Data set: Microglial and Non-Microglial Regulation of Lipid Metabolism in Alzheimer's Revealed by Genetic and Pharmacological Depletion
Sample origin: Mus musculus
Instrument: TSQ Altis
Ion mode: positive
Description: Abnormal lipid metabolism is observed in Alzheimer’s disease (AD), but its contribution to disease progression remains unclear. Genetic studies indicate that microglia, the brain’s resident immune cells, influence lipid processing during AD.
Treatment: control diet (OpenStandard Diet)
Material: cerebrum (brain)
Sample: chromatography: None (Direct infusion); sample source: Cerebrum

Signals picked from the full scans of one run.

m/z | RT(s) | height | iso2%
983.2 | 4 | 1.6e5 | -
992.5 | 6 | 1.8e5 | -
991.7 | 6 | 1.7e5 | -
893.1 | 7 | 1.9e5 | -
923.2 | 7 | 1.7e5 | -
932.9 | 7 | 1.6e5 | -
988.7 | 11 | 1.8e5 | -
564.9 | 11 | 1.5e5 | -
958.3 | 12 | 1.8e5 | -
879.4 | 12 | 1.6e5 | -
878.0 | 12 | 1.5e5 | -
956.8 | 12 | 1.5e5 | -
938.2 | 12 | 1.5e5 | -
944.2 | 14 | 1.8e5 | -
977.1 | 14 | 1.7e5 | -
902.2 | 15 | 1.8e5 | -
672.3 | 15 | 1.7e5 | -
920.0 | 15 | 1.6e5 | -
979.2 | 15 | 1.5e5 | -
861.9 | 16 | 1.7e5 | -
892.0 | 16 | 1.6e5 | -
895.9 | 17 | 1.9e5 | -
624.9 | 17 | 1.9e5 | -
621.7 | 17 | 1.5e5 | -
955.8 | 19 | 1.9e5 | -
983.1 | 19 | 1.6e5 | -
994.4 | 19 | 1.6e5 | -
551.8 | 20 | 1.7e5 | -
911.4 | 20 | 1.3e5 | -
571.0 | 21 | 1.9e5 | -
537.6 | 21 | 1.7e5 | -
953.8 | 21 | 1.7e5 | -
912.4 | 21 | 1.6e5 | -
558.1 | 22 | 1.5e5 | -
863.3 | 22 | 1.5e5 | -
895.2 | 22 | 1.3e5 | -
560.9 | 24 | 1.8e5 | -
891.6 | 25 | 1.9e5 | -
957.1 | 25 | 1.8e5 | -
605.9 | 25 | 1.5e5 | -
638.8 | 26 | 1.9e5 | -
995.3 | 26 | 1.8e5 | -
980.0 | 26 | 1.7e5 | -
933.0 | 26 | 1.7e5 | -
988.4 | 27 | 1.6e5 | -
957.6 | 27 | 1.4e5 | -
981.2 | 28 | 1.8e5 | -
985.9 | 28 | 1.6e5 | -
650.6 | 28 | 1.2e5 | -
894.7 | 29 | 1.7e5 | -
937.2 | 30 | 1.8e5 | -
541.4 | 31 | 1.9e5 | -
698.1 | 31 | 1.8e5 | -
977.2 | 31 | 1.6e5 | -
987.2 | 32 | 1.8e5 | -
550.1 | 32 | 1.4e5 | -
943.1 | 32 | 1.4e5 | -
641.7 | 33 | 1.9e5 | -
974.3 | 33 | 1.9e5 | -
555.7 | 33 | 1.5e5 | -
540.5 | 33 | 1.3e5 | -
856.1 | 34 | 1.8e5 | -
933.5 | 34 | 1.6e5 | -
558.9 | 35 | 1.9e5 | -
865.3 | 35 | 1.9e5 | -
952.5 | 35 | 1.9e5 | -
668.0 | 35 | 1.7e5 | -
957.4 | 36 | 1.8e5 | -
925.1 | 36 | 1.6e5 | -
624.7 | 36 | 1.5e5 | -
879.1 | 37 | 1.9e5 | -
984.1 | 37 | 1.9e5 | -
543.0 | 37 | 1.6e5 | -
993.1 | 38 | 1.8e5 | -
939.4 | 38 | 1.7e5 | -
514.4 | 39 | 1.4e5 | -
949.9 | 40 | 1.9e5 | -
991.5 | 40 | 1.8e5 | -
919.2 | 40 | 1.8e5 | -
990.5 | 40 | 1.7e5 | -
952.9 | 41 | 1.8e5 | -
962.4 | 41 | 1.7e5 | -
612.3 | 42 | 1.5e5 | -
606.2 | 42 | 1.4e5 | -
908.9 | 43 | 1.9e5 | -
654.9 | 43 | 1.8e5 | -
641.0 | 43 | 1.7e5 | -
989.3 | 44 | 1.7e5 | -
636.1 | 44 | 1.7e5 | -
892.1 | 45 | 1.9e5 | -
581.6 | 45 | 1.7e5 | -
874.1 | 46 | 1.8e5 | -
991.0 | 46 | 1.7e5 | -
626.7 | 46 | 1.5e5 | -
980.8 | 47 | 1.9e5 | -
622.6 | 47 | 1.8e5 | -
606.3 | 47 | 1.6e5 | -
714.2 | 48 | 1.9e5 | -
907.1 | 48 | 1.9e5 | -
927.4 | 49 | 1.6e5 | -
556.6 | 49 | 1.5e5 | -
894.7 | 50 | 1.9e5 | -
540.3 | 50 | 1.5e5 | -
721.1 | 50 | 1.5e5 | -
981.9 | 51 | 1.9e5 | -
638.1 | 51 | 1.4e5 | -
920.3 | 53 | 2.0e5 | -
543.3 | 54 | 1.9e5 | -
968.3 | 54 | 1.6e5 | -
937.2 | 54 | 1.3e5 | -
978.7 | 55 | 1.9e5 | -
641.8 | 55 | 1.9e5 | -
665.2 | 56 | 1.2e5 | -
959.5 | 57 | 1.7e5 | -
952.4 | 57 | 1.7e5 | -
534.4 | 57 | 1.5e5 | -
995.6 | 57 | 1.4e5 | -
610.7 | 57 | 1.2e5 | -
933.2 | 58 | 1.9e5 | -
913.1 | 58 | 1.9e5 | -
932.1 | 58 | 1.8e5 | -
727.9 | 58 | 1.8e5 | -
961.3 | 59 | 1.9e5 | -
938.0 | 59 | 1.7e5 | -
948.3 | 59 | 1.6e5 | -
971.4 | 60 | 1.9e5 | -
649.9 | 301 | 1.6e5 | -
660.9 | 302 | 1.7e5 | -
643.3 | 302 | 1.6e5 | -
980.0 | 303 | 1.9e5 | -
620.5 | 304 | 1.9e5 | -
861.9 | 304 | 1.6e5 | -
949.2 | 304 | 1.6e5 | -
987.6 | 305 | 1.9e5 | -
976.2 | 305 | 1.9e5 | -
636.1 | 305 | 1.8e5 | -
609.0 | 305 | 1.8e5 | -
889.2 | 305 | 1.9e5 | -
668.2 | 305 | 1.6e5 | -
656.2 | 306 | 1.8e5 | -
642.1 | 306 | 1.7e5 | -
880.9 | 306 | 1.7e5 | -
924.8 | 307 | 1.9e5 | -
953.0 | 307 | 1.8e5 | -
963.3 | 307 | 1.8e5 | -
977.0 | 308 | 1.8e5 | -
968.8 | 308 | 1.7e5 | -
867.2 | 309 | 1.9e5 | -
666.7 | 309 | 1.5e5 | -
987.2 | 310 | 2.0e5 | -
662.6 | 310 | 1.9e5 | -
638.8 | 310 | 1.6e5 | -
991.1 | 310 | 1.5e5 | -
684.1 | 311 | 1.5e5 | -
606.9 | 312 | 2.0e5 | -
951.5 | 312 | 1.8e5 | -
626.3 | 313 | 1.7e5 | -
862.1 | 313 | 1.7e5 | -
649.0 | 314 | 1.9e5 | -
648.1 | 314 | 1.8e5 | -
975.6 | 314 | 1.7e5 | -
685.1 | 314 | 1.4e5 | -
622.7 | 315 | 1.4e5 | -
989.2 | 316 | 1.7e5 | -
977.8 | 316 | 1.7e5 | -
929.3 | 316 | 1.6e5 | -
637.7 | 317 | 1.9e5 | -
608.2 | 317 | 1.5e5 | -
667.2 | 318 | 1.8e5 | -
640.5 | 320 | 1.7e5 | -
664.8 | 320 | 1.5e5 | -
891.2 | 320 | 1.0e5 | -
638.3 | 321 | 1.8e5 | -
956.4 | 321 | 2.0e5 | -
855.0 | 322 | 1.7e5 | -
961.2 | 322 | 1.6e5 | -
951.5 | 323 | 1.9e5 | -
975.9 | 323 | 1.8e5 | -
909.0 | 324 | 1.6e5 | -
628.7 | 324 | 1.5e5 | -
872.1 | 324 | 1.5e5 | -
880.4 | 325 | 1.8e5 | -
972.5 | 326 | 1.9e5 | -
641.9 | 327 | 1.7e5 | -
962.4 | 327 | 1.6e5 | -
957.4 | 328 | 1.7e5 | -
928.0 | 329 | 1.7e5 | -
951.0 | 329 | 1.7e5 | -
959.4 | 329 | 1.5e5 | -
640.1 | 329 | 1.4e5 | -
952.0 | 329 | 1.9e5 | -
993.3 | 329 | 1.9e5 | -
666.5 | 329 | 1.8e5 | -
906.2 | 330 | 1.7e5 | -
963.9 | 331 | 2.0e5 | -
610.4 | 331 | 1.8e5 | -
889.2 | 333 | 1.9e5 | -
711.9 | 333 | 1.2e5 | -
853.2 | 333 | 1.7e5 | -
699.7 | 334 | 1.9e5 | -
698.8 | 334 | 1.7e5 | -
712.8 | 334 | 1.7e5 | -
607.7 | 334 | 1.7e5 | -
666.2 | 334 | 1.5e5 | -
610.9 | 334 | 9.9e4 | -
638.6 | 335 | 1.7e5 | -
920.3 | 335 | 1.0e5 | -
910.3 | 336 | 1.9e5 | -
606.2 | 336 | 1.4e5 | -
986.7 | 337 | 1.7e5 | -
890.2 | 337 | 1.9e5 | -
657.0 | 338 | 1.7e5 | -
636.8 | 338 | 1.4e5 | -
965.5 | 340 | 1.9e5 | -
844.3 | 340 | 1.6e5 | -
865.0 | 342 | 1.9e5 | -
608.1 | 343 | 1.5e5 | -
919.0 | 344 | 1.9e5 | -
964.7 | 344 | 1.8e5 | -
891.1 | 344 | 1.8e5 | -
951.1 | 344 | 1.6e5 | -
619.1 | 344 | 1.3e5 | -
636.8 | 346 | 2.0e5 | -
624.9 | 346 | 1.9e5 | -
620.3 | 347 | 1.6e5 | -
961.6 | 348 | 1.9e5 | -
720.2 | 348 | 1.9e5 | -
978.4 | 349 | 1.9e5 | -
904.1 | 349 | 1.7e5 | -
625.7 | 349 | 1.6e5 | -
622.7 | 349 | 1.5e5 | -
946.0 | 349 | 1.8e5 | -
609.6 | 350 | 1.9e5 | -
961.3 | 350 | 1.6e5 | -
664.0 | 351 | 1.7e5 | -
636.0 | 351 | 1.6e5 | -
606.3 | 351 | 1.5e5 | -
677.9 | 352 | 1.9e5 | -
677.1 | 352 | 1.7e5 | -
612.0 | 354 | 1.7e5 | -
610.1 | 354 | 1.5e5 | -
709.1 | 354 | 1.9e5 | -
621.6 | 354 | 1.7e5 | -
863.9 | 355 | 1.8e5 | -
911.1 | 356 | 1.9e5 | -
671.0 | 357 | 1.9e5 | -
628.2 | 357 | 1.7e5 | -
655.1 | 358 | 1.6e5 | -
934.4 | 359 | 2.0e5 | -
886.2 | 359 | 1.8e5 | -
989.5 | 359 | 1.4e5 | -
933.1 | 360 | 1.9e5 | -
714.1 | 360 | 1.0e5 | -
618.8 | 361 | 1.4e5 | -
727.1 | 362 | 1.9e5 | -
665.0 | 362 | 1.8e5 | -
945.0 | 362 | 1.8e5 | -
712.2 | 362 | 1.2e5 | -
931.1 | 363 | 1.9e5 | -
959.3 | 364 | 1.9e5 | -
988.3 | 364 | 1.8e5 | -
636.1 | 364 | 1.7e5 | -
625.8 | 364 | 1.3e5 | -
965.7 | 365 | 1.9e5 | -
644.0 | 366 | 1.6e5 | -
982.3 | 366 | 1.9e5 | -
666.3 | 366 | 1.2e5 | -
921.9 | 367 | 1.8e5 | -
648.2 | 369 | 1.9e5 | -
987.1 | 371 | 1.9e5 | -
933.2 | 371 | 1.7e5 | -
989.1 | 373 | 1.9e5 | -
609.7 | 374 | 2.0e5 | -
925.1 | 374 | 1.7e5 | -
668.0 | 375 | 1.9e5 | -
641.0 | 375 | 1.7e5 | -
950.6 | 378 | 1.9e5 | -
982.3 | 378 | 1.8e5 | -
981.4 | 378 | 1.6e5 | -
649.7 | 379 | 1.9e5 | -
895.3 | 381 | 2.0e5 | -
686.2 | 381 | 1.7e5 | -
664.5 | 382 | 1.8e5 | -
926.3 | 382 | 1.9e5 | -
620.7 | 382 | 1.6e5 | -
874.3 | 385 | 1.9e5 | -
684.9 | 385 | 1.5e5 | -
909.2 | 386 | 1.9e5 | -
844.2 | 386 | 1.9e5 | -
956.8 | 386 | 1.9e5 | -
664.2 | 386 | 1.5e5 | -
937.1 | 387 | 1.9e5 | -
949.3 | 387 | 1.9e5 | -
611.7 | 388 | 1.3e5 | -
642.7 | 389 | 1.6e5 | -
976.3 | 390 | 2.0e5 | -
667.1 | 390 | 1.7e5 | -
950.5 | 393 | 1.9e5 | -
618.8 | 394 | 1.3e5 | -
993.6 | 394 | 1.7e5 | -
650.4 | 394 | 1.7e5 | -
960.6 | 395 | 1.9e5 | -
649.7 | 395 | 1.9e5 | -
658.1 | 396 | 1.9e5 | -
917.6 | 396 | 1.7e5 | -
656.0 | 396 | 1.3e5 | -
712.3 | 398 | 1.6e5 | -
728.3 | 398 | 1.3e5 | -
668.6 | 398 | 1.8e5 | -
893.1 | 398 | 1.7e5 | -
699.0 | 398 | 1.4e5 | -
649.1 | 399 | 1.8e5 | -
726.0 | 399 | 1.7e5 | -
895.8 | 400 | 1.8e5 | -
962.2 | 401 | 1.7e5 | -
620.6 | 401 | 1.5e5 | -
909.2 | 402 | 1.6e5 | -
873.1 | 403 | 1.9e5 | -
611.2 | 404 | 1.8e5 | -
626.1 | 404 | 9.6e4 | -
628.7 | 405 | 1.8e5 | -
658.1 | 406 | 1.6e5 | -
640.0 | 406 | 1.4e5 | -
982.4 | 407 | 1.8e5 | -
912.2 | 407 | 1.5e5 | -
707.0 | 410 | 1.7e5 | -
878.2 | 411 | 1.6e5 | -
919.1 | 412 | 1.6e5 | -
627.0 | 413 | 1.7e5 | -
684.9 | 413 | 1.6e5 | -
979.3 | 414 | 1.6e5 | -
881.1 | 415 | 1.7e5 | -
